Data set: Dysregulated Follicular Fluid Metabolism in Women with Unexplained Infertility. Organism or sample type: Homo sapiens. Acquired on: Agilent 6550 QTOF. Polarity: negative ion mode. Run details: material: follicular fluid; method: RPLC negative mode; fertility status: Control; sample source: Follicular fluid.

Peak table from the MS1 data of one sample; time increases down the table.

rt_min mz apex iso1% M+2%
1.62 481.0083 6.0e3 22 39
1.62 284.0596 5.9e3 20 20
1.67 154.9084 5.9e3 - -
1.68 423.0517 8.9e3 23 11
1.80 154.9132 5.7e3 - -
2.00 242.0733 1.6e4 9 -
3.04 219.8392 1.5e4 - -
3.04 255.8152 1.0e4 10 102
3.25 144.8648 1.1e4 - -
3.31 116.9241 5.3e3 - -
3.55 146.8617 1.0e4 - -
3.59 142.0614 1.7e4 - -
3.92 193.8096 7.6e3 - -
4.08 197.8025 1.5e5 - -
4.08 195.8056 1.3e5 - -
4.11 199.7993 7.0e4 - -
4.11 201.7961 1.6e4 - -
4.30 316.1243 2.0e4 15 2
4.40 195.0966 7.1e3 - -
4.46 239.0855 1.5e4 13 -
4.51 352.0487 1.1e4 - -
4.79 353.0407 3.1e4 20 -
5.17 398.0551 3.4e5 15 4
5.17 456.0113 2.0e4 21 40
5.17 209.1486 1.1e4 15 -
5.17 253.1371 5.7e3 14 -
5.22 229.9909 2.6e5 8 4
5.22 382.0600 1.9e5 17 5
5.22 440.0170 2.4e4 20 33
5.22 209.9843 1.4e4 13 -
5.22 161.0104 6.3e3 19 -
5.30 383.1443 1.4e4 23 -
5.43 221.8376 1.0e4 - -
5.43 414.0472 6.8e3 22 -
5.64 421.1328 1.0e4 24 32
5.71 374.2129 3.2e4 21 30
5.73 309.1622 7.4e3 21 -
5.94 381.1291 1.3e4 23 -
5.94 351.1178 1.3e4 20 9
5.94 293.1682 9.3e3 21 -
5.99 347.2138 1.1e4 24 -
6.08 349.1025 1.5e4 21 -
6.08 185.8695 8.2e3 - -
6.08 223.8409 6.4e3 - -
6.17 489.2328 1.2e4 40 -
6.29 253.0760 1.1e4 14 -
6.34 487.2956 3.6e4 28 30
6.34 350.0334 2.1e4 19 15
6.34 364.0479 1.0e4 24 16
6.34 334.0012 5.9e3 - -
6.37 345.1989 1.7e4 21 -
6.45 367.1510 3.4e5 19 -
6.45 425.1071 1.8e4 23 -
6.48 413.1907 1.5e4 24 -
6.50 620.2874 7.7e3 40 13
6.63 465.2390 8.3e3 26 -
6.69 431.1737 1.4e4 23 7
6.73 421.1462 6.0e4 22 32
6.73 449.1641 2.0e4 26 34
6.73 437.1287 9.4e3 23 38
6.74 600.3775 1.2e4 31 31
6.83 427.1212 2.2e4 22 36
6.86 369.1663 4.1e5 19 5
6.94 464.2915 7.2e3 33 -
7.03 511.2801 2.4e4 29 8
7.03 509.2645 1.5e4 30 -
7.12 415.2060 8.3e3 27 -
7.12 568.9889 5.6e3 25 59
7.12 533.0049 5.2e3 23 44
7.21 313.2301 5.9e3 21 -
7.32 485.2859 4.1e4 26 29
7.32 447.1246 1.1e4 21 -
7.32 424.2372 9.5e3 - -
7.32 495.3211 8.6e3 - -
7.32 474.2292 8.3e3 27 31
7.37 643.2319 1.9e5 32 34
7.37 607.2543 2.6e4 35 9
7.37 653.2589 2.1e4 36 10
7.37 427.2058 1.0e4 25 12
7.44 495.2872 1.9e4 48 -
7.48 337.2298 6.4e3 22 -
7.52 486.2825 1.0e4 - -
7.59 448.2979 9.7e4 26 5
7.59 483.2786 8.8e4 31 -
7.59 493.3035 8.8e3 - -
7.63 415.2757 1.4e4 25 -
7.63 164.8311 1.3e4 - -
7.63 506.2549 9.2e3 32 37
7.72 397.1960 9.7e4 20 -
7.72 361.2293 7.0e3 26 -
7.72 455.1454 5.2e3 29 -
7.79 481.2649 1.2e4 31 -
7.79 453.1384 8.1e3 31 -
7.85 395.1818 1.8e5 22 -
7.85 399.2107 5.0e4 23 7
7.85 162.8340 3.7e4 - -
7.85 498.2777 1.5e4 32 -
7.85 315.2447 5.3e3 22 -
7.93 160.8370 4.0e4 - -
7.99 449.2452 3.0e4 42 11
7.99 443.2692 1.1e4 27 -
7.99 447.2998 7.1e3 - -
8.09 293.2046 2.5e4 17 -
8.09 560.2185 1.4e4 27 61
8.09 391.2761 1.3e4 21 -
8.09 284.2160 1.2e4 21 -
8.09 437.2804 5.8e3 - -
8.15 502.2618 3.2e5 20 30
8.15 452.2699 2.9e5 19 3
8.15 512.2901 1.9e5 22 4
8.15 969.5570 1.4e4 45 42
8.15 227.1952 8.0e3 - -
8.15 570.2465 5.6e3 - -
8.15 249.1433 5.2e3 - -
8.28 311.2118 2.3e4 22 -
8.28 586.2372 8.1e3 28 -
8.28 546.2848 7.9e3 32 48
8.28 269.2051 5.8e3 - -
8.37 478.2847 1.7e5 20 -
8.37 576.2729 1.5e4 31 -
8.37 562.3036 9.4e3 33 -
8.37 253.2107 6.3e3 - -
8.37 534.2268 5.5e3 - -
8.41 538.3054 1.4e5 26 -
8.41 265.1415 1.1e5 12 5
8.41 516.2768 8.7e4 24 31
8.41 466.2847 8.5e4 38 8
8.41 295.2203 1.4e4 22 -
8.41 333.1091 1.1e4 21 -
8.41 586.3022 1.0e4 37 -
8.41 614.2487 7.1e3 29 -
8.47 476.2695 1.6e5 21 -
8.47 431.3082 8.8e4 28 5
8.47 526.3022 8.4e4 23 -
8.47 297.1462 6.3e4 17 5
8.47 612.2495 1.2e4 - -
8.47 429.2895 7.2e3 38 -
8.47 622.2770 7.1e3 32 39
8.54 554.2930 5.6e5 28 35
8.54 504.3008 4.7e5 24 -
8.54 578.2921 1.9e5 27 31
8.54 500.2692 9.9e4 25 -
8.54 995.5933 2.4e4 53 36
8.54 632.3058 5.4e3 38 -
8.59 564.3219 6.2e5 29 -
8.59 588.3210 2.2e5 28 -
8.59 602.2911 3.3e4 31 35
8.59 971.5947 2.4e4 47 -
8.59 397.2656 8.4e3 36 -
8.65 524.2692 8.9e4 27 -
8.65 612.3201 4.1e4 33 -
8.65 552.3008 2.3e4 32 -
8.65 309.1657 1.2e4 19 -
8.65 313.2306 6.3e3 - -
8.71 947.5958 2.1e4 53 15
8.71 792.4717 7.8e3 45 19
8.71 439.2413 5.8e3 34 -
8.77 321.2358 2.7e4 21 -
8.77 345.2352 7.9e3 28 -
8.77 353.1923 7.0e3 - -
8.83 271.2221 1.6e5 16 2
8.83 297.2368 4.0e4 20 -
8.83 766.5468 7.4e3 48 -
8.96 973.6097 1.2e4 55 -
8.96 537.3217 1.2e4 - -
8.96 256.2303 9.8e3 - -
9.02 540.3226 2.6e6 25 5
9.02 365.2607 1.1e4 24 -
9.08 480.3021 1.7e6 25 4
9.08 347.2524 8.5e4 22 -
9.08 323.2527 6.9e4 23 -
9.08 436.2754 3.4e4 28 -
9.08 438.2901 5.4e3 40 -
9.08 818.5772 5.2e3 50 -
9.15 530.2940 1.4e6 26 34
9.15 619.2794 8.6e4 28 -
9.15 279.2271 7.7e4 20 -
9.15 255.2272 6.3e4 - -
9.15 595.2791 4.4e4 28 -
9.15 590.3353 3.8e4 29 -
9.15 806.4887 2.0e4 46 17
9.15 910.6396 1.0e4 54 -
9.15 483.3026 9.0e3 - -
9.15 614.3307 8.9e3 33 -
9.15 383.2283 5.8e3 - -
9.15 359.2278 5.7e3 - -
9.21 311.1628 1.8e5 18 5
9.21 415.3141 3.6e4 29 -
9.21 303.2265 3.3e4 22 -
9.21 462.2918 1.7e4 - -
9.21 643.2754 8.4e3 39 -
9.21 321.2149 8.0e3 - -
9.21 581.3078 8.0e3 - -
9.26 566.3384 4.5e5 27 -
9.26 327.2262 4.8e4 19 -
9.26 608.3083 1.2e4 29 -
9.33 556.3094 3.6e5 25 -
9.33 506.3177 2.7e5 24 -
9.33 524.3262 2.7e4 29 -
9.33 820.5045 1.9e4 40 -
